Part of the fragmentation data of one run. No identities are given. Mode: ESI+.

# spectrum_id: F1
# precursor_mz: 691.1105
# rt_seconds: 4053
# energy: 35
Peak m/z	Abundance
615.2304	100
672.5626	58
562.3874	16
673.4924	16
418.1382	12
270.0446	11
642.0628	10
630.8503	10
495.3224	9
239.0519	8
570.3554	8
346.3010	8
455.1238	7
573.5417	7
417.2371	7
253.2420	6
225.1003	6
365.2323	6
END

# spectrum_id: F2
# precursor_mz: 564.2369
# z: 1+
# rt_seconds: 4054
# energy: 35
Peak m/z	Abundance
520.3537	100
445.3137	7
502.3443	5
489.2668	3
417.4236	2
423.3313	2
END

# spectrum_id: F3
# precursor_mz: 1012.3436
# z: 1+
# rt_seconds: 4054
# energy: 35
Peak m/z	Abundance
883.3275	100
808.2946	34
937.4171	25
865.3818	19
566.1581	12
796.4648	11
994.5907	10
641.3211	10
607.2485	9
736.2915	8
770.3639	7
532.2731	6
538.3900	5
695.2616	4
993.7581	4
667.3920	3
919.2498	3
777.5763	3
END

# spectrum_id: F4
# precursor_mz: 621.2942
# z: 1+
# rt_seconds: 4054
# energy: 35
Peak m/z	Abundance
474.3382	100
475.3667	11
603.4033	2
END

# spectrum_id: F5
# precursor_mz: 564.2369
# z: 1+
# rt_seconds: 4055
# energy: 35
Peak m/z	Abundance
520.3515	100
521.3472	61
271.0643	8
445.2555	7
446.3121	3
502.3810	3
489.2905	3
433.2033	3
547.4213	2
503.3620	2
490.4166	2
END

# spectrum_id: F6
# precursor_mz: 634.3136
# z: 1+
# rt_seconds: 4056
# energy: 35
Peak m/z	Abundance
505.2380	100
359.2794	78
402.1950	20
209.0665	15
488.3250	12
559.4105	12
385.3010	11
274.1621	6
313.1675	4
327.3163	4
413.2190	4
616.4324	3
235.1542	3
303.2943	3
263.2142	2
430.2244	2
317.2811	2
295.1973	2
END

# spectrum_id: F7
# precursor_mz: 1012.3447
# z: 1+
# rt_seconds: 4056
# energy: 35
Peak m/z	Abundance
883.3677	100
808.3848	33
937.2972	21
865.5156	15
566.2438	11
994.4539	9
641.2006	8
607.2578	8
796.4418	6
736.3737	6
770.3385	5
532.1680	5
538.2915	4
919.3582	3
695.2452	3
814.3525	2
667.3044	2
661.2095	2
END

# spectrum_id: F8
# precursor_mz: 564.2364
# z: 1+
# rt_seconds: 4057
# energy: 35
Peak m/z	Abundance
520.3410	100
521.2923	63
445.3309	8
271.0291	5
446.4077	5
502.3264	3
503.3328	3
433.2117	2
489.2178	2
END

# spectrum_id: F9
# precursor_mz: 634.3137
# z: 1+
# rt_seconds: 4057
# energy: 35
Peak m/z	Abundance
505.4102	100
359.2132	95
402.2329	26
209.0539	16
488.3010	13
385.2156	12
559.3839	12
504.7592	10
313.2143	6
274.1714	6
413.3022	5
616.2986	5
617.4225	4
303.1880	4
235.1530	4
248.9738	3
263.1367	3
327.2947	3
END

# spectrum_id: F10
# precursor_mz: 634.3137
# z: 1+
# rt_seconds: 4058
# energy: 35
Peak m/z	Abundance
505.2745	100
359.2112	73
506.3905	19
402.2107	17
360.2421	16
209.0996	12
488.3560	9
559.3959	8
385.2969	6
274.1741	5
313.1447	5
489.3742	4
413.1346	4
403.3376	4
327.2376	3
437.1872	3
560.3401	3
263.1441	3
END

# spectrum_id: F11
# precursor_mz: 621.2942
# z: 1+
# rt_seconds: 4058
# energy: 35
Peak m/z	Abundance
474.3201	100
475.2756	12
END

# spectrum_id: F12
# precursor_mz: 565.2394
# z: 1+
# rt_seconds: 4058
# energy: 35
Peak m/z	Abundance
520.3641	100
521.3409	32
445.3395	6
502.3707	4
446.4406	2
271.0588	2
END

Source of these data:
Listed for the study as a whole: Petroselinum crispum, blank sample
Acquired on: LTQ-FT (Thermo Fisher Scientific)
Sample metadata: organism: Petroselinum crispum; cultivar: Paramount; treatment: cultivation shelf grown
Data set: LC-MS analysis of parsley
Accession: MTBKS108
